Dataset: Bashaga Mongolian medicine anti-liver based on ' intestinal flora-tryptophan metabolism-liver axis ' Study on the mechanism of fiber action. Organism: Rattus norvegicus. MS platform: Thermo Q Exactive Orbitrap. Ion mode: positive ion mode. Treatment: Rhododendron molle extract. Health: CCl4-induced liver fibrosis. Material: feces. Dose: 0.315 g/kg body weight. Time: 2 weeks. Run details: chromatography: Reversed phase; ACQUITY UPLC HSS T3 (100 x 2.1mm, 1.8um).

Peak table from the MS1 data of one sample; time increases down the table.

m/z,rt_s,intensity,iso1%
261.185,275,3.9e5,-
417.300,275,3.9e5,-
217.159,275,3.8e5,-
117.070,275,3.5e5,-
421.273,275,3.4e5,-
227.179,275,3.4e5,-
449.305,275,3.0e5,-
493.315,275,2.6e5,-
295.206,275,2.4e5,-
485.326,277,2.6e6,52
503.336,277,2.5e6,33
425.305,277,2.4e6,24
429.118,277,1.8e6,-
471.347,277,1.7e6,-
453.336,277,1.7e6,-
329.211,277,1.1e6,-
445.331,277,1.1e6,-
484.363,277,1.0e6,-
365.232,277,9.0e5,-
427.355,277,7.3e5,-
468.319,277,6.2e5,-
496.309,277,6.0e5,-
231.138,277,3.6e5,-
179.143,277,3.1e5,-
441.263,277,2.6e5,-
290.269,279,8.6e5,-
230.248,279,7.0e5,-
356.294,279,6.4e5,-
102.536,279,3.6e5,-
427.267,279,3.4e5,-
461.300,282,2.4e6,30
411.326,282,1.7e6,31
114.092,282,1.4e6,-
177.055,282,1.3e6,-
459.310,282,1.2e6,31
505.315,282,1.0e6,29
250.112,282,8.7e5,-
374.304,282,7.3e5,-
403.284,282,6.0e5,-
421.307,284,2.5e6,-
253.216,284,1.5e6,-
596.352,284,1.5e6,-
517.400,284,1.3e6,-
235.206,284,1.1e6,-
355.294,284,8.7e5,-
383.294,284,8.5e5,-
428.254,284,7.7e5,-
151.075,284,7.2e5,-
217.195,284,5.7e5,-
373.305,284,5.3e5,-
539.381,284,3.5e5,-
261.221,284,3.1e5,-
200.230,284,2.4e5,-
487.342,286,2.2e6,32
167.143,286,1.7e6,-
149.133,286,1.3e6,-
185.154,286,1.3e6,-
227.164,286,8.9e5,-
371.105,286,8.7e5,-
326.105,286,6.0e5,-
452.324,286,4.6e5,-
377.231,286,4.0e5,-
132.531,286,2.5e5,-
479.299,286,1.9e5,-
482.330,288,2.7e6,33
311.237,288,2.1e6,-
193.122,288,1.7e6,-
673.289,288,1.1e6,-
303.170,288,9.5e5,-
358.168,288,8.8e5,-
315.253,288,8.7e5,-
283.242,288,8.4e5,-
530.390,288,7.9e5,-
333.263,288,7.4e5,-
317.247,288,5.8e5,-
136.022,288,3.7e5,-
412.293,288,2.5e5,-
399.253,288,2.3e5,-
473.362,290,2.1e6,23
480.314,290,1.9e6,35
517.315,290,1.4e6,-
460.350,290,8.5e5,-
110.522,290,7.2e5,-
361.285,290,6.9e5,-
425.274,290,6.1e5,-
258.243,290,5.2e5,-
491.373,290,4.5e5,-
231.159,290,3.8e5,-
447.256,290,3.7e5,-
349.321,290,3.3e5,-
203.107,290,3.3e5,-
167.107,290,2.5e5,-
437.341,292,2.1e6,36
456.319,292,1.3e6,-
285.664,292,1.3e6,-
427.246,292,4.9e5,-
131.534,292,4.6e5,-
363.216,292,4.5e5,-
357.269,292,3.0e5,-
205.122,292,2.9e5,-
